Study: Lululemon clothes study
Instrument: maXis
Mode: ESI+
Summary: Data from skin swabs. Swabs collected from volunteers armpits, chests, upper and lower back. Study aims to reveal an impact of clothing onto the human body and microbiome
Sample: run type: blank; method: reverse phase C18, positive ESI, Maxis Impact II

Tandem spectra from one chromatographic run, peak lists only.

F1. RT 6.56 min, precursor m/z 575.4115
575.4160 = 10000, 573.2928 = 2051, 322.3120 = 1167, 453.2024 = 1104, 507.7098 = 1072, 497.0375 = 1041, 526.8135 = 1041, 285.1916 = 1010,
314.2789 = 1010, 573.4581 = 1010, 118.0879 = 978, 85.0889 = 947, 95.0880 = 947, 110.1057 = 947, 279.1202 = 947, 404.9691 = 915,
141.1269 = 883, 507.3419 = 883, 519.3257 = 883, 182.1570 = 851, 295.2298 = 851, 200.1254 = 820, 251.2466 = 820, 515.3604 = 820,
573.4034 = 820, 573.4194 = 820, 201.1521 = 789, 337.1117 = 789, 399.2267 = 789, 447.2738 = 789, 135.1169 = 757, 209.1585 = 757,
297.1869 = 757, 305.2086 = 757, 83.0530 = 726, 183.1070 = 726

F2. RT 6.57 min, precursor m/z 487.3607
487.3599 = 10000, 485.2729 = 2827, 460.2545 = 2664, 209.0117 = 2065, 231.1112 = 2065, 485.3485 = 1902, 293.2860 = 1793, 108.0902 = 1740,
247.1128 = 1740, 300.2054 = 1685, 183.0315 = 1576, 225.7417 = 1576, 241.1387 = 1576, 107.0883 = 1522, 331.2505 = 1522, 332.1936 = 1522,
328.2382 = 1467, 445.7379 = 1467, 183.0612 = 1414, 218.1998 = 1414, 256.1568 = 1414, 109.1050 = 1359, 189.1164 = 1359, 227.0691 = 1305,
261.1596 = 1305, 349.0329 = 1305, 355.2663 = 1305, 469.3350 = 1305, 295.2264 = 1250, 369.2407 = 1250, 422.1681 = 1250, 397.1920 = 1196,
421.2848 = 1196, 198.1217 = 1141, 389.1563 = 1141, 184.0865 = 1087

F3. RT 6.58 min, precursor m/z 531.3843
531.3904 = 10000, 239.1481 = 1333, 241.1429 = 1278, 221.1471 = 1111, 529.3715 = 1083, 519.2983 = 1055, 97.1026 = 972, 331.2287 = 944,
109.1029 = 917, 117.0880 = 917, 121.0998 = 917, 188.1617 = 917, 371.2387 = 917, 453.3421 = 917, 472.3078 = 917, 151.1157 = 889,
235.1284 = 889, 272.1276 = 889, 324.2346 = 889, 343.2257 = 889, 495.4004 = 889, 95.0491 = 861, 169.0875 = 861, 335.2603 = 861,
479.3756 = 861, 89.0655 = 833, 222.1446 = 833, 279.2433 = 833, 322.2082 = 833, 367.2266 = 833, 511.3232 = 833, 227.1351 = 806,
139.0879 = 778, 261.1370 = 778, 292.1854 = 778, 125.0967 = 750

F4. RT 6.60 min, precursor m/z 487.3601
487.3631 = 10000, 482.2796 = 867, 219.1362 = 795, 239.1050 = 795, 127.0734 = 771, 191.1786 = 771, 173.1226 = 747, 213.1141 = 747,
199.0927 = 699, 165.1717 = 674, 205.0887 = 674, 211.9093 = 674, 215.1423 = 674, 427.6523 = 674, 177.1098 = 651, 304.1031 = 651,
299.1710 = 626, 339.2614 = 626, 468.3086 = 626, 161.1324 = 602, 343.6921 = 602, 285.1814 = 578, 305.1563 = 578, 332.1971 = 578,
384.2336 = 578, 395.1148 = 578, 435.3217 = 578, 155.1026 = 554, 271.1987 = 554, 311.2886 = 554, 353.2571 = 554, 449.3271 = 554,
135.1192 = 530, 189.1190 = 530, 264.0543 = 530, 389.2190 = 530

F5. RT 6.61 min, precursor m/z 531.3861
531.3867 = 10000, 529.2917 = 1471, 464.3087 = 1274, 529.3672 = 1209, 390.0913 = 1111, 365.2635 = 1046, 215.1217 = 1013, 367.2148 = 1013,
311.1232 = 980, 316.2339 = 980, 264.1706 = 948, 333.2466 = 948, 471.3124 = 948, 495.2935 = 948, 495.3290 = 948, 293.0640 = 915,
375.2032 = 883, 209.0747 = 850, 307.1526 = 850, 309.2258 = 850, 341.1858 = 850, 350.2538 = 850, 89.0579 = 817, 169.1676 = 817,
184.0755 = 817, 269.1493 = 817, 291.1551 = 817, 369.1943 = 817, 341.2336 = 784, 385.2231 = 784, 201.1745 = 719, 207.0467 = 719,
243.2117 = 719, 246.1617 = 719, 353.2081 = 719, 371.2443 = 719

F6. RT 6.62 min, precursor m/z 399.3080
399.3075 = 10000, 197.0801 = 1445, 139.1136 = 1245, 263.0841 = 1245, 366.7075 = 1245, 183.1132 = 1205, 219.1714 = 1205, 227.0629 = 1205,
363.2857 = 1205, 290.2480 = 1165, 309.1697 = 1004, 123.1198 = 964, 255.2298 = 964, 311.2953 = 923, 397.2748 = 923, 106.9625 = 884,
391.2958 = 884, 240.0264 = 844, 111.0857 = 803, 228.0211 = 803, 347.3380 = 763, 381.3733 = 763, 310.8528 = 723, 381.2955 = 723,
109.1028 = 683, 185.0901 = 683, 219.0505 = 643, 397.3026 = 643, 335.2782 = 562, 372.6692 = 522, 394.9245 = 402

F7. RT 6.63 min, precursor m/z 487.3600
487.3593 = 10000, 485.3650 = 641, 361.8535 = 522, 133.0873 = 499, 426.7420 = 428, 471.3856 = 416, 415.1237 = 404, 447.7827 = 404,
123.0778 = 392, 371.2018 = 392, 453.3072 = 392, 129.0542 = 380, 226.1214 = 380, 119.0809 = 356, 452.1761 = 345, 252.2003 = 333,
125.0965 = 321, 134.0839 = 321, 469.3118 = 321, 471.2386 = 321, 115.0988 = 309, 219.1417 = 309, 266.1810 = 309, 89.0654 = 297,
172.0287 = 297, 470.3528 = 297, 327.3001 = 285, 399.6716 = 285, 451.3041 = 285, 271.2606 = 273, 467.3903 = 273, 469.3271 = 273,
476.2536 = 273, 173.0332 = 261, 231.1622 = 261, 243.1370 = 261

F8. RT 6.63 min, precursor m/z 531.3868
531.3862 = 10000, 95.0820 = 519, 529.3626 = 519, 289.1428 = 479, 234.1116 = 439, 511.3050 = 426, 215.1507 = 413, 290.1698 = 413,
529.3065 = 413, 227.1527 = 399, 225.1552 = 386, 369.2285 = 386, 497.3340 = 373, 511.4188 = 373, 121.0996 = 359, 279.2361 = 359,
207.2099 = 346, 250.1299 = 346, 323.1736 = 346, 469.1313 = 346, 513.4417 = 346, 235.0937 = 320, 301.0507 = 320, 325.1994 = 320,
333.1664 = 320, 512.4178 = 320, 161.1296 = 306, 311.2600 = 306, 529.3521 = 306, 241.1970 = 293, 319.2261 = 293, 344.2529 = 293,
513.2973 = 293, 245.1347 = 280, 273.0610 = 280, 279.1696 = 280

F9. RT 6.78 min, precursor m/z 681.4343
681.4343 = 10000, 679.4176 = 1895, 678.4161 = 1462, 493.3239 = 935, 319.1655 = 887, 360.2602 = 887, 275.1710 = 839, 341.2700 = 815,
441.2159 = 792, 363.2487 = 767, 662.4264 = 767, 287.2055 = 743, 317.1798 = 743, 99.1163 = 720, 411.3248 = 720, 655.4944 = 720,
184.0761 = 695, 186.1371 = 695, 333.2462 = 695, 439.3563 = 695, 113.0610 = 671, 239.1568 = 671, 391.2953 = 671, 623.3685 = 671,
316.3008 = 648, 89.0653 = 623, 113.8395 = 623, 137.1380 = 623, 177.1226 = 623, 235.1150 = 623, 315.2321 = 623, 413.2657 = 623,
669.2506 = 623, 177.1041 = 600, 227.1316 = 600, 348.1471 = 600

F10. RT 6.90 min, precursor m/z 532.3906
532.3900 = 10000, 176.0321 = 1771, 93.0749 = 1579, 225.1039 = 1531, 293.2508 = 1531, 344.2892 = 1531, 350.2976 = 1531, 235.1286 = 1436,
212.1260 = 1388, 395.1649 = 1388, 209.0252 = 1341, 501.8109 = 1341, 495.2967 = 1292, 526.7245 = 1292, 202.0902 = 1244, 245.1342 = 1244,
259.1478 = 1244, 157.0701 = 1197, 191.1449 = 1197, 281.0722 = 1197, 529.3679 = 1197, 203.1730 = 1149, 363.2178 = 1149, 450.7281 = 1149,
277.1132 = 1101, 452.3405 = 1101, 515.3015 = 1101, 118.0853 = 1053, 349.1971 = 1053, 451.2679 = 1053, 327.2382 = 1005, 337.1360 = 1005,
451.3298 = 1005, 264.1737 = 958, 269.7043 = 958, 286.9892 = 958

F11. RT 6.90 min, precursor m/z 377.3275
195.1244 = 10000, 107.0673 = 3171, 265.1483 = 2683, 358.1875 = 2603, 281.7370 = 2520, 177.1118 = 2357, 227.2423 = 2357, 261.1393 = 2357,
293.0564 = 2357, 296.0813 = 2357, 133.0893 = 2277, 183.2168 = 2195, 189.1101 = 2195, 193.1462 = 2195, 196.1218 = 2195, 194.0662 = 2114,
239.1473 = 2114, 133.0640 = 2032, 315.3023 = 2032, 360.9593 = 2032, 167.1091 = 1951, 194.9856 = 1951, 85.1015 = 1870, 89.0689 = 1788,
322.2034 = 1788, 359.2964 = 1708, 203.0198 = 1626, 261.0717 = 1544, 288.8206 = 1544, 357.6977 = 1544, 375.2292 = 1544, 341.8842 = 1464,
375.2909 = 1464, 186.0092 = 1057

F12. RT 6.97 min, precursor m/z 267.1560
267.1537 = 10000, 85.1037 = 4128, 239.1176 = 3394, 95.0531 = 2844, 179.1406 = 2844, 122.9831 = 2568, 206.0654 = 2294, 225.0960 = 2202,
191.0907 = 2111, 146.0739 = 2018, 172.9996 = 2018, 135.1170 = 1835, 231.2688 = 1835, 249.1646 = 1652, 261.9360 = 1560, 104.9477 = 1009,
175.1094 = 734

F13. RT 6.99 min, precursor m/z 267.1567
267.1580 = 10000, 135.0846 = 2517, 95.0881 = 2374, 163.1485 = 1942, 227.1894 = 1798, 226.2568 = 1655, 249.2589 = 1583, 229.0753 = 1439,
251.1551 = 1439, 237.2238 = 792, 152.0746 = 432

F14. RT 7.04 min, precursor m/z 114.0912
114.0910 = 10000, 78.1509 = 536

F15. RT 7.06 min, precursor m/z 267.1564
267.1575 = 10000, 256.1530 = 2612, 183.0930 = 2313, 249.1481 = 2164, 265.1324 = 1865, 179.1773 = 1642, 232.1107 = 1493, 182.0813 = 1418,
161.1219 = 1343, 231.1439 = 1119, 100.0464 = 970

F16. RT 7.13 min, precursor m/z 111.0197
97.0103 = 10000, 109.0175 = 5454, 101.0109 = 4546

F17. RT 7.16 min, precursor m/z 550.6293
550.6263 = 10000, 548.3908 = 1538, 99.0807 = 1493, 109.0943 = 1357, 295.1504 = 1357, 403.3346 = 1357, 161.0941 = 1267, 313.0402 = 1267,
100.0683 = 1222, 537.0027 = 1222, 175.1193 = 1177, 533.3964 = 1177, 201.1516 = 1131, 412.1936 = 1131, 548.3511 = 1131, 195.0999 = 1086,
467.3771 = 1086, 163.1022 = 1041, 285.2447 = 995, 292.0656 = 995, 296.3319 = 995, 298.3322 = 995, 299.3564 = 995, 253.1467 = 950,
267.1598 = 950, 531.2369 = 950, 113.9606 = 905, 243.2083 = 905, 343.8871 = 905, 395.1932 = 905, 322.0431 = 860, 465.8586 = 860,
537.4284 = 814, 297.1450 = 769, 367.2411 = 769

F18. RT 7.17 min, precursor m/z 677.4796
677.4767 = 10000, 293.1967 = 2115, 675.4061 = 2019, 674.4641 = 1682, 189.1597 = 1538, 228.1351 = 1490, 410.2310 = 1490, 475.2934 = 1490,
617.4014 = 1443, 227.1316 = 1394, 431.9783 = 1394, 267.2053 = 1298, 359.1837 = 1298, 213.1427 = 1250, 220.1244 = 1250, 348.2252 = 1250,
365.1071 = 1202, 497.3539 = 1202, 586.9631 = 1202, 665.4437 = 1202, 670.4309 = 1202, 211.0892 = 1154, 235.1516 = 1154, 309.1974 = 1154,
322.2397 = 1154, 337.0959 = 1154, 177.1067 = 1106, 345.0661 = 1106, 401.2256 = 1106, 489.3014 = 1106, 519.3290 = 1106, 659.3597 = 1106,
381.0385 = 1058, 391.2245 = 1058, 447.3401 = 1058, 596.4043 = 1058

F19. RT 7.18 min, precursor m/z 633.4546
633.4515 = 10000, 165.0954 = 1010, 324.2339 = 859, 473.3720 = 859, 542.8110 = 757, 379.1825 = 732, 487.2419 = 732, 631.4243 = 732,
199.1485 = 682, 321.1681 = 682, 360.8500 = 682, 391.3347 = 682, 168.1433 = 657, 334.1738 = 657, 405.3168 = 657, 222.1708 = 631,
249.1418 = 631, 308.2491 = 631, 367.2602 = 631, 601.6781 = 631, 293.1796 = 606, 323.2378 = 606, 340.1085 = 606, 603.2178 = 606,
609.1063 = 606, 173.0934 = 581, 295.1572 = 581, 373.1879 = 581, 631.3193 = 581, 198.1492 = 555, 612.4186 = 555, 421.1938 = 530,
614.3569 = 530, 624.3583 = 530, 241.1691 = 505, 247.0872 = 505

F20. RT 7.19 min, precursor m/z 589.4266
589.4283 = 10000, 201.1121 = 1254, 541.3365 = 1142, 443.2553 = 1086, 365.2821 = 1031, 546.3709 = 919, 586.4057 = 864, 400.3007 = 807,
481.2556 = 807, 247.2030 = 780, 366.1314 = 780, 221.0798 = 752, 255.2041 = 752, 586.2830 = 752, 298.2410 = 696, 503.8345 = 696,
587.3509 = 696, 199.0923 = 668, 301.2510 = 668, 587.3890 = 668, 337.2315 = 641, 388.1816 = 641, 289.1359 = 613, 293.1796 = 613,
399.2933 = 613, 413.1848 = 613, 587.4178 = 613, 389.1985 = 585, 411.2440 = 585, 445.2617 = 585, 321.2430 = 557, 440.7265 = 557,
151.0370 = 529, 530.1633 = 529, 317.1762 = 501, 333.2752 = 501

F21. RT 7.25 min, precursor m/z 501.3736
501.3720 = 10000, 480.2165 = 1777, 109.0652 = 1722, 114.0606 = 1722, 241.1165 = 1722, 269.2503 = 1722, 499.3621 = 1666, 499.3983 = 1666,
480.3387 = 1555, 131.0048 = 1500, 209.1148 = 1444, 444.6527 = 1444, 455.3490 = 1444, 138.9772 = 1389, 184.0725 = 1389, 283.0995 = 1389,
187.1438 = 1333, 313.2693 = 1333, 384.1040 = 1333, 239.2431 = 1278, 355.2797 = 1278, 286.1771 = 1166, 299.1049 = 1166, 437.2009 = 1166,
111.0793 = 1111, 419.7441 = 1111, 207.0837 = 1055, 229.1952 = 1055, 327.2495 = 1055, 387.0211 = 1055, 498.5870 = 1055, 447.3485 = 1000,
285.1808 = 944, 303.1863 = 889, 493.8492 = 889, 258.1169 = 833

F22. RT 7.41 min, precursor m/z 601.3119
601.3098 = 10000, 315.0972 = 4126, 259.0285 = 1399, 179.0660 = 1282, 527.2349 = 1282, 154.1168 = 909, 137.0681 = 862, 501.2588 = 839,
471.1764 = 792, 545.2527 = 792, 229.0957 = 769, 297.2515 = 769, 499.2470 = 769, 359.1951 = 746, 227.1227 = 723, 291.1849 = 723,
273.2024 = 699, 333.1663 = 699, 171.1131 = 676, 180.9892 = 676, 189.1707 = 676, 283.1566 = 676, 428.3555 = 676, 316.0991 = 652,
445.1981 = 652, 369.1118 = 629, 540.3827 = 629, 159.0106 = 583, 315.0342 = 583, 341.0568 = 583, 436.3811 = 583, 592.7333 = 583,
287.0992 = 559, 315.1580 = 559, 371.1365 = 559, 411.3653 = 559

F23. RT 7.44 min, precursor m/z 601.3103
601.3121 = 10000, 315.0993 = 2693, 369.1072 = 1335, 499.2448 = 1030, 528.2428 = 984, 499.2332 = 960, 471.1832 = 937, 546.2426 = 937,
114.0674 = 797, 545.2566 = 797, 427.2454 = 773, 179.0543 = 726, 225.1499 = 726, 101.0752 = 679, 215.0441 = 679, 410.3575 = 679,
545.2005 = 679, 547.1180 = 656, 599.4061 = 656, 136.0655 = 632, 194.1449 = 632, 503.3001 = 632, 443.2109 = 609, 500.2394 = 609,
105.0702 = 586, 350.2361 = 586, 382.7717 = 586, 477.5685 = 586, 587.4141 = 586, 241.0215 = 562, 415.2290 = 562, 439.3580 = 562,
546.2798 = 562, 554.7934 = 562, 564.3422 = 562, 594.9289 = 562

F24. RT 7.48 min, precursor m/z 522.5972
522.5979 = 10000, 438.3404 = 2515, 184.0706 = 2057, 97.1028 = 1600, 197.0723 = 1600, 348.2304 = 1600, 97.0636 = 1543, 335.3340 = 1486,
407.2614 = 1428, 520.5817 = 1428, 211.1104 = 1257, 298.3456 = 1257, 520.3620 = 1257, 293.1809 = 1143, 275.1128 = 1086, 349.1675 = 1086,
494.3206 = 972, 520.2666 = 972, 417.7614 = 914, 517.3907 = 914, 223.1524 = 857, 367.1206 = 800, 101.0593 = 743, 270.2884 = 743,
383.9769 = 685, 268.2982 = 571

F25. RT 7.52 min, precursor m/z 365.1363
365.1345 = 10000, 363.2754 = 3181, 349.3038 = 2273, 303.2315 = 2122, 272.2290 = 1970, 175.1326 = 1895, 363.1781 = 1895, 101.0669 = 1591,
173.1511 = 1439, 211.0372 = 1439, 277.0971 = 1439, 285.1876 = 1439, 362.9338 = 1288

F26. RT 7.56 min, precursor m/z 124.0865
124.0869 = 10000, 83.0602 = 1866

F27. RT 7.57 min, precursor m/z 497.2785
495.5685 = 10000, 497.2808 = 9575, 494.5657 = 6182, 448.2298 = 2666, 383.3437 = 2363, 291.2226 = 2181, 281.1331 = 2000, 207.0983 = 1940,
495.2758 = 1940, 293.2141 = 1879, 495.3556 = 1879, 289.1870 = 1758, 149.0807 = 1637, 270.3104 = 1637, 309.2118 = 1637, 111.0438 = 1576,
422.2372 = 1515, 243.1589 = 1455, 317.2086 = 1455, 372.1581 = 1455, 461.3611 = 1455, 465.2963 = 1455, 486.2496 = 1455, 242.2654 = 1394,
263.0971 = 1394, 339.2904 = 1394, 495.5019 = 1333, 289.1396 = 1273, 481.3961 = 1273, 494.4740 = 1212, 252.0551 = 1152, 449.3225 = 1152,
495.6792 = 1152, 414.3073 = 1091, 435.3172 = 1091, 223.0952 = 1030

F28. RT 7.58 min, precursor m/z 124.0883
124.0877 = 10000, 93.9533 = 1000

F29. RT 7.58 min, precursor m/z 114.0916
114.0915 = 10000, 113.6887 = 2142

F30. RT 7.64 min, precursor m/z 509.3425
509.3433 = 10000, 507.3235 = 2695, 493.4218 = 2576, 506.5796 = 2216, 118.0814 = 2156, 267.1538 = 1917, 506.3389 = 1797, 173.9384 = 1616,
251.1424 = 1616, 289.0621 = 1437, 292.2263 = 1377, 349.2003 = 1317, 282.0858 = 1198, 285.1545 = 1198, 507.3912 = 1198, 191.1043 = 1138,
493.3769 = 1138, 395.3604 = 1018, 315.1939 = 958, 283.1705 = 898, 507.7008 = 839, 491.0264 = 778, 451.8424 = 718, 477.3242 = 539,
503.9832 = 539, 95.9112 = 359

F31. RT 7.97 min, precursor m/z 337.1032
337.1057 = 10000, 111.1215 = 1455, 335.1790 = 1136, 222.0732 = 955, 303.8252 = 955, 335.2632 = 909, 242.8424 = 682

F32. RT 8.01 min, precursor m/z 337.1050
337.1045 = 10000, 320.8329 = 1781, 143.1090 = 1666, 335.1794 = 1552, 162.9065 = 1494, 321.1790 = 747

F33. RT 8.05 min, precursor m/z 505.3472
505.3530 = 10000, 189.1131 = 2622, 289.1054 = 2622, 300.0872 = 2458, 171.1052 = 2377, 226.0673 = 2377, 107.0839 = 2213, 109.1026 = 2213,
338.0988 = 2050, 489.3629 = 2050, 485.3622 = 1721, 217.2002 = 1476, 337.1071 = 1476, 503.3697 = 1476, 434.1249 = 492

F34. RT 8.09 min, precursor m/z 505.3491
505.3450 = 10000, 239.2313 = 1802, 263.1264 = 1628, 297.2246 = 1570, 470.3784 = 1395, 503.3665 = 1395, 329.2130 = 1337, 271.8386 = 1221,
503.2592 = 1221, 472.0222 = 1163, 195.0920 = 1105, 221.1336 = 1105, 337.1116 = 1105, 503.3307 = 1105, 482.3627 = 1047, 503.2994 = 1047,
463.3442 = 930, 467.3480 = 698, 496.2075 = 698, 482.3189 = 640, 501.3935 = 407, 120.0458 = 349

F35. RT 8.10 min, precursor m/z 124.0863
124.0855 = 10000, 112.0154 = 1737

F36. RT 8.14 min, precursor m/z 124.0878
124.0870 = 10000, 123.0689 = 935, 123.9675 = 894, 124.0540 = 772

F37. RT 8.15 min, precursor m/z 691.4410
691.4405 = 10000, 227.1305 = 3367, 397.2225 = 2590, 211.1154 = 1969, 435.2013 = 1865, 209.0838 = 1814, 395.2132 = 1814, 209.0343 = 1606,
689.4357 = 1606, 608.0161 = 1503, 187.0948 = 1450, 305.2427 = 1450, 117.0900 = 1399, 123.0954 = 1399, 629.4446 = 1399, 171.0975 = 1348,
406.7938 = 1348, 85.1016 = 1295, 175.1326 = 1295, 421.3616 = 1295, 115.0731 = 1243, 249.1042 = 1243, 506.3578 = 1243, 591.2605 = 1243,
633.4230 = 1243, 87.0378 = 1191, 265.1877 = 1191, 321.1611 = 1191, 417.2307 = 1191, 621.4064 = 1191, 470.9749 = 1140, 521.3553 = 1140,
689.0497 = 1140, 97.0671 = 1088, 229.1621 = 1088, 689.4795 = 1088

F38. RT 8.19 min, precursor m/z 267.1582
267.1553 = 10000, 97.1025 = 1730, 95.1189 = 1654, 210.0721 = 1428, 186.0313 = 451

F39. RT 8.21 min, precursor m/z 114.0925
114.0917 = 10000, 96.0808 = 1879

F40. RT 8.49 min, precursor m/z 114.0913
114.0931 = 10000, 79.0517 = 932
